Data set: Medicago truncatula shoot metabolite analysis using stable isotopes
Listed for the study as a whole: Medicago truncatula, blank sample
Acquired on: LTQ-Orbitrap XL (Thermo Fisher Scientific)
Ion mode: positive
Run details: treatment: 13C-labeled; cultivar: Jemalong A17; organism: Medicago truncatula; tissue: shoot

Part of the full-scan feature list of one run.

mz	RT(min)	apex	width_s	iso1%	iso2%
243.068	19.12	1.6e5	10	-	-
494.247	19.14	6.9e5	9	-	-
442.165	19.14	6.7e5	7	-	-
493.243	19.14	6.4e5	11	-	-
467.157	19.14	5.6e5	9	-	-
492.240	19.14	5.4e5	11	-	-
440.159	19.14	4.4e5	7	-	-
495.250	19.14	4.4e5	9	41	-
439.155	19.14	3.9e5	7	-	-
895.364	19.14	3.6e5	6	-	-
896.367	19.14	3.4e5	6	91	54
917.346	19.14	3.3e5	6	89	74
491.237	19.14	3.1e5	9	-	-
796.370	19.14	2.9e5	7	67	26
466.154	19.14	2.9e5	9	-	-
894.360	19.14	2.9e5	6	-	-
916.342	19.14	2.7e5	7	-	-
438.152	19.14	2.6e5	7	-	-
131.053	19.14	2.4e5	11	-	-
408.145	19.14	2.3e5	7	-	-
408.647	19.14	2.2e5	9	-	-
792.356	19.14	2.2e5	7	-	-
777.336	19.14	2.2e5	7	-	-
893.357	19.14	2.1e5	6	-	-
437.149	19.14	2.1e5	7	-	-
915.339	19.14	2.0e5	7	-	-
409.149	19.14	1.9e5	9	59	-
407.142	19.14	1.9e5	7	-	-
490.233	19.14	1.8e5	11	-	-
776.333	19.14	1.7e5	7	-	-
204.568	19.14	1.7e5	12	-	-
913.394	19.14	1.6e5	7	89	62
912.391	19.14	1.6e5	6	-	-
892.354	19.14	1.6e5	6	-	-
914.336	19.14	1.6e5	7	-	-
913.332	19.14	1.5e5	6	-	-
573.724	19.14	1.5e5	7	69	-
911.387	19.14	1.4e5	7	-	-
801.325	19.14	1.3e5	7	53	-
464.147	19.14	1.3e5	7	-	-
673.325	19.17	6.4e5	9	-	-
680.287	19.17	6.3e5	7	-	-
256.085	19.17	6.1e5	9	-	-
441.162	19.17	5.9e5	7	-	-
257.088	19.17	5.9e5	9	-	-
132.056	19.17	5.3e5	7	-	-
133.059	19.17	5.0e5	7	-	-
679.284	19.17	4.7e5	9	-	-
350.133	19.17	4.1e5	9	-	-
255.081	19.17	4.1e5	9	-	-
794.363	19.17	3.6e5	7	-	-
672.322	19.17	3.6e5	7	-	-
795.366	19.17	3.5e5	7	-	-
258.091	19.17	3.3e5	9	-	-
793.360	19.17	2.9e5	7	-	-
678.281	19.17	2.8e5	9	42	-
238.074	19.17	2.6e5	9	-	-
343.171	19.17	2.5e5	9	-	-
512.165	19.17	2.3e5	6	-	-
407.644	19.17	2.3e5	7	-	-
510.159	19.17	2.3e5	6	-	-
511.162	19.17	2.2e5	6	-	-
239.077	19.17	2.1e5	11	-	-
513.707	19.17	2.0e5	7	103	-
465.151	19.17	1.9e5	9	-	-
494.155	19.17	1.9e5	6	-	-
493.151	19.17	1.9e5	6	-	-
791.353	19.17	1.8e5	7	-	-
586.239	19.17	1.7e5	6	-	-
778.340	19.17	1.7e5	7	-	-
495.158	19.17	1.7e5	6	-	-
585.235	19.17	1.6e5	6	-	-
436.145	19.17	1.5e5	7	-	-
571.717	19.17	1.5e5	9	109	-
513.169	19.17	1.5e5	6	52	-
797.311	19.17	1.5e5	7	-	-
349.633	19.17	1.5e5	9	-	-
492.148	19.17	1.4e5	6	-	-
660.312	19.17	1.4e5	6	-	-
455.117	19.17	1.4e5	9	23	-
779.343	19.17	1.4e5	7	71	-
659.309	19.17	1.4e5	6	-	-
799.318	19.17	1.3e5	7	-	-
800.321	19.17	1.3e5	7	-	-
798.315	19.17	1.3e5	7	-	-
513.205	19.17	1.2e5	7	-	-
375.216	19.19	7.1e5	9	-	-
683.297	19.19	6.4e5	9	57	20
374.212	19.19	5.2e5	9	-	-
377.223	19.19	4.6e5	11	-	-
205.571	19.19	2.8e5	12	-	-
373.209	19.19	2.6e5	9	-	-
205.069	19.19	2.3e5	12	-	-
254.078	19.19	2.1e5	9	-	-
237.071	19.19	2.1e5	9	-	-
206.073	19.19	1.8e5	12	-	-
240.081	19.19	1.6e5	9	-	-
671.319	19.19	1.6e5	7	-	-
380.204	19.19	1.4e5	7	-	-
155.155	19.22	5.1e5	10	-	-
356.175	19.22	1.5e5	6	-	-
358.182	19.22	1.4e5	6	-	-
357.178	19.22	1.4e5	9	-	-
445.238	19.24	3.1e5	9	46	-
455.272	19.24	2.7e5	7	-	-
442.228	19.24	2.7e5	7	-	-
454.269	19.24	2.3e5	7	-	-
456.275	19.24	2.2e5	7	-	-
453.265	19.24	2.2e5	9	-	-
450.255	19.24	1.9e5	7	-	-
452.262	19.24	1.9e5	7	-	-
456.245	19.24	1.8e5	6	37	-
461.200	19.24	1.8e5	9	-	-
451.259	19.24	1.7e5	9	-	-
443.232	19.24	1.6e5	7	-	-
444.235	19.24	1.6e5	9	-	-
448.248	19.24	1.6e5	10	-	-
449.252	19.24	1.4e5	7	-	-
447.245	19.24	1.4e5	8	-	-
457.279	19.24	1.3e5	9	-	-
367.151	19.28	2.0e5	10	-	-
225.117	19.28	1.9e5	10	-	-
220.100	19.28	1.2e5	10	-	-
224.114	19.31	2.7e5	10	-	-
223.111	19.31	2.3e5	10	-	-
222.107	19.31	1.6e5	10	-	-
406.208	19.35	4.7e5	11	21	-
1079.101	19.35	3.0e5	11	139	-
209.118	19.35	2.1e5	11	-	-
411.163	19.35	1.9e5	11	22	-
925.374	19.35	1.7e5	11	-	-
925.230	19.35	1.5e5	11	-	-
925.659	19.35	1.2e5	11	-	-
925.087	19.35	1.2e5	6	-	-
925.516	19.38	1.6e5	11	-	-
1078.934	19.38	1.6e5	11	234	-
386.239	19.38	1.6e5	9	-	-
280.176	19.38	1.5e5	9	-	-
281.180	19.38	1.4e5	9	-	-
286.197	19.38	1.3e5	9	-	-
282.183	19.38	1.2e5	6	-	-
167.013	19.42	3.5e5	152	-	-
125.986	19.42	2.4e5	152	-	-
158.003	19.42	2.0e5	152	-	-
226.129	19.42	1.3e5	9	-	-
130.159	19.45	1.5e5	13	-	-
132.004	19.45	1.3e5	152	-	-
316.212	19.49	2.8e5	9	14	-
469.175	19.57	2.7e5	9	49	-
387.231	19.57	1.5e5	9	-	-
386.227	19.57	1.5e5	9	-	-
468.172	19.57	1.4e5	9	-	-
160.142	19.60	2.3e5	8	-	-
159.139	19.60	2.0e5	8	-	-
468.267	19.60	1.7e5	8	-	-
467.264	19.60	1.6e5	8	-	-
432.226	19.60	1.4e5	10	-	-
161.146	19.60	1.4e5	8	-	-
466.260	19.60	1.4e5	8	-	-
158.135	19.60	1.3e5	8	-	-
433.229	19.60	1.3e5	10	-	-
469.271	19.60	1.2e5	8	50	-
406.208	19.64	4.6e5	10	19	-
209.117	19.64	2.5e5	10	15	-
411.163	19.64	1.6e5	10	-	-
205.082	19.67	6.3e5	8	-	-
207.089	19.67	5.7e5	8	-	-
286.137	19.67	4.8e5	8	-	-
310.216	19.67	3.8e5	8	8	-
206.086	19.67	3.6e5	8	-	-
285.134	19.67	2.9e5	8	-	-
283.127	19.67	2.5e5	12	-	-
309.213	19.67	2.4e5	8	-	-
308.210	19.67	1.4e5	8	-	-
306.203	19.67	1.4e5	8	-	-
284.130	19.67	1.4e5	12	-	-
528.316	19.70	1.5e5	10	-	-
527.312	19.70	1.4e5	10	-	-
527.218	19.73	1.3e5	8	-	-
372.151	19.80	6.2e5	9	-	-
371.148	19.80	5.8e5	9	-	-
373.155	19.80	4.8e5	9	39	-
370.145	19.80	3.7e5	9	-	-
376.165	19.80	3.5e5	11	-	-
377.168	19.80	3.4e5	9	-	-
375.161	19.80	2.8e5	9	-	-
369.141	19.80	2.5e5	9	-	-
378.171	19.80	2.2e5	9	-	-
377.107	19.80	1.7e5	9	-	-
376.103	19.80	1.4e5	9	-	-
378.110	19.80	1.4e5	9	-	-
368.138	19.80	1.3e5	9	-	-
403.211	19.84	1.6e5	11	-	-
404.214	19.84	1.6e5	11	-	-
402.207	19.84	1.3e5	11	-	-
113.096	19.84	1.3e5	11	-	-
388.192	19.87	3.8e5	9	-	-
387.189	19.87	3.0e5	9	-	-
389.196	19.87	2.8e5	11	-	-
388.255	19.87	2.7e5	9	-	-
